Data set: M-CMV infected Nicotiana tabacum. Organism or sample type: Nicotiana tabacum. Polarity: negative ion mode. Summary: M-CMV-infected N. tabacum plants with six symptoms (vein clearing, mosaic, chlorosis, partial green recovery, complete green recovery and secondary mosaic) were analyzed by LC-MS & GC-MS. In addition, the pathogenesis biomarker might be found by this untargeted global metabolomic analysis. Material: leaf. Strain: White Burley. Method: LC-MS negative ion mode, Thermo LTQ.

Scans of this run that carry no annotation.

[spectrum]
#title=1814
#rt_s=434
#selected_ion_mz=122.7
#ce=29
peak(59.7, 6)
peak(77.8, 6)
peak(103.7, 4)
peak(105.0, 5)
peak(122.9, 100)

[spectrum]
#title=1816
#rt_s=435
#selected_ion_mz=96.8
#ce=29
peak(52.7, 3)
peak(96.7, 100)

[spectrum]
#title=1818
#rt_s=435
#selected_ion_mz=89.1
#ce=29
peak(87.8, 7)
peak(88.8, 100)

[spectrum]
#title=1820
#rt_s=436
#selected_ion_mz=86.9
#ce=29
peak(86.1, 20)
peak(86.7, 100)

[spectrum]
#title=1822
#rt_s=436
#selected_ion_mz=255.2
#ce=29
peak(111.1, 2)
peak(111.8, 1)
peak(134.9, 1)
peak(136.1, 2)
peak(139.1, 1)
peak(165.7, 2)
peak(169.1, 2)
peak(171.0, 3)
peak(191.9, 14)
peak(193.2, 2)
peak(194.1, 1)
peak(195.1, 2)
peak(197.1, 4)
peak(209.1, 2)
peak(210.1, 7)
peak(211.1, 3)
peak(226.9, 3)
peak(227.7, 3)
peak(228.9, 2)
peak(234.2, 5)
peak(236.1, 13)
peak(237.2, 34)
peak(239.5, 1)
peak(240.9, 7)
peak(241.5, 3)
peak(242.1, 4)
peak(245.6, 6)
peak(247.8, 2)
peak(255.2, 100)

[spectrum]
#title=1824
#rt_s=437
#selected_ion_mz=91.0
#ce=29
peak(88.8, 2)
peak(90.8, 100)

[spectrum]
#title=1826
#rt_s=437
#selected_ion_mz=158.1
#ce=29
peak(96.9, 1)
peak(111.1, 1)
peak(112.9, 2)
peak(128.9, 1)
peak(139.0, 2)
peak(140.8, 1)
peak(158.1, 100)

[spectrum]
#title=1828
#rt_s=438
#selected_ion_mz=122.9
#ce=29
peak(59.9, 3)
peak(74.0, 1)
peak(77.8, 4)
peak(93.6, 4)
peak(95.0, 1)
peak(102.9, 1)
peak(103.9, 5)
peak(104.9, 6)
peak(122.8, 100)

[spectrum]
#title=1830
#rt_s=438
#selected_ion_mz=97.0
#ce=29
peak(52.7, 4)
peak(96.8, 100)

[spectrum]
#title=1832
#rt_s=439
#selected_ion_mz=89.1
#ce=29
peak(60.0, 1)
peak(75.9, 1)
peak(88.8, 100)

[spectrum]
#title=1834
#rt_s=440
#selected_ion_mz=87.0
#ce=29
peak(86.7, 100)

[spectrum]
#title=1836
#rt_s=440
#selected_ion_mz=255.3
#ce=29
peak(127.1, 1)
peak(150.8, 1)
peak(156.8, 1)
peak(164.2, 1)
peak(180.1, 2)
peak(193.1, 2)
peak(211.1, 13)
peak(224.1, 2)
peak(225.9, 2)
peak(228.5, 5)
peak(230.9, 2)
peak(232.9, 7)
peak(234.4, 3)
peak(235.4, 3)
peak(237.1, 15)
peak(238.3, 10)
peak(238.9, 1)
peak(241.1, 5)
peak(242.1, 16)
peak(243.0, 1)
peak(255.2, 100)

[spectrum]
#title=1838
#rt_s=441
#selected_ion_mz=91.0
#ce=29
peak(58.7, 1)
peak(89.0, 2)
peak(90.8, 100)

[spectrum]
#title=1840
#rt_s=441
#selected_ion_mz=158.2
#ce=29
peak(96.9, 1)
peak(111.0, 1)
peak(112.9, 3)
peak(139.0, 1)
peak(158.1, 100)

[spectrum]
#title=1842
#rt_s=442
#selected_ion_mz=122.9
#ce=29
peak(58.8, 5)
peak(59.6, 6)
peak(77.8, 4)
peak(78.9, 2)
peak(93.9, 3)
peak(104.0, 3)
peak(104.9, 13)
peak(122.9, 100)

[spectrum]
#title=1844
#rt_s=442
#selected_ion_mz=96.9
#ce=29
peak(52.7, 3)
peak(96.6, 100)

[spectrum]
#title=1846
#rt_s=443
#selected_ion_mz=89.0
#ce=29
peak(58.9, 1)
peak(88.8, 100)

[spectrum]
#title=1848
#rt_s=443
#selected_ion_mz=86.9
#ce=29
peak(86.7, 100)

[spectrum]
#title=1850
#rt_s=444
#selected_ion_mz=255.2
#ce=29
peak(84.8, 1)
peak(167.1, 2)
peak(192.9, 8)
peak(209.0, 2)
peak(211.0, 6)
peak(215.0, 1)
peak(226.1, 2)
peak(232.0, 6)
peak(232.7, 3)
peak(234.5, 6)
peak(235.8, 5)
peak(237.1, 36)
peak(238.0, 1)
peak(239.3, 4)
peak(241.1, 7)
peak(242.1, 2)
peak(242.8, 2)
peak(246.2, 7)
peak(250.8, 7)
peak(255.3, 100)

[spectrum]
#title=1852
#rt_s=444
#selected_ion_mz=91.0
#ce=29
peak(70.9, 1)
peak(76.9, 1)
peak(88.7, 2)
peak(90.8, 100)

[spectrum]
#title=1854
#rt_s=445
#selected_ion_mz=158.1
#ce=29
peak(110.9, 1)
peak(113.0, 2)
peak(113.8, 1)
peak(128.9, 1)
peak(138.9, 2)
peak(140.9, 1)
peak(158.0, 100)

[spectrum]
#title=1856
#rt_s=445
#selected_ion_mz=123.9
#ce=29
peak(61.6, 100)
peak(79.6, 89)
peak(92.8, 4)
peak(104.9, 9)
peak(123.8, 38)

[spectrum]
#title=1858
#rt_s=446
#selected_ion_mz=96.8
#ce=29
peak(52.7, 3)
peak(96.7, 100)

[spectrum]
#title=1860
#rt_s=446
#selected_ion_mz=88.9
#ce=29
peak(58.9, 1)
peak(88.7, 100)

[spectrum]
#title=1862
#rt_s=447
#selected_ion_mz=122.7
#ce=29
peak(58.9, 3)
peak(59.9, 7)
peak(77.9, 9)
peak(89.0, 2)
peak(93.8, 3)
peak(94.7, 4)
peak(103.9, 5)
peak(104.8, 9)
peak(123.0, 100)

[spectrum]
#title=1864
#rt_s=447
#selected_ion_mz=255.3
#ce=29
peak(112.9, 3)
peak(127.7, 2)
peak(141.1, 3)
peak(153.2, 2)
peak(191.0, 2)
peak(191.9, 6)
peak(192.9, 2)
peak(211.1, 15)
peak(212.3, 23)
peak(214.9, 2)
peak(219.1, 3)
peak(223.9, 4)
peak(226.1, 9)
peak(226.7, 6)
peak(234.2, 19)
peak(237.1, 47)
peak(238.4, 3)
peak(241.2, 11)
peak(241.9, 4)
peak(255.1, 100)

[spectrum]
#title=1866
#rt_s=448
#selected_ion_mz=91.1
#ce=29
peak(89.0, 3)
peak(90.7, 100)

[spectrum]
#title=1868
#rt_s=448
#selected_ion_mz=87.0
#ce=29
peak(86.2, 35)
peak(86.8, 100)

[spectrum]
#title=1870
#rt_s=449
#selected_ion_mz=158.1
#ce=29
peak(110.9, 1)
peak(112.8, 3)
peak(114.1, 1)
peak(114.9, 1)
peak(128.9, 1)
peak(130.0, 1)
peak(138.9, 3)
peak(140.8, 1)
peak(158.1, 100)

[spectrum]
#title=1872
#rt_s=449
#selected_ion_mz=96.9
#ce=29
peak(52.7, 3)
peak(96.7, 100)

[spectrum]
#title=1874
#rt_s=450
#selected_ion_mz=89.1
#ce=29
peak(88.0, 9)
peak(88.8, 100)
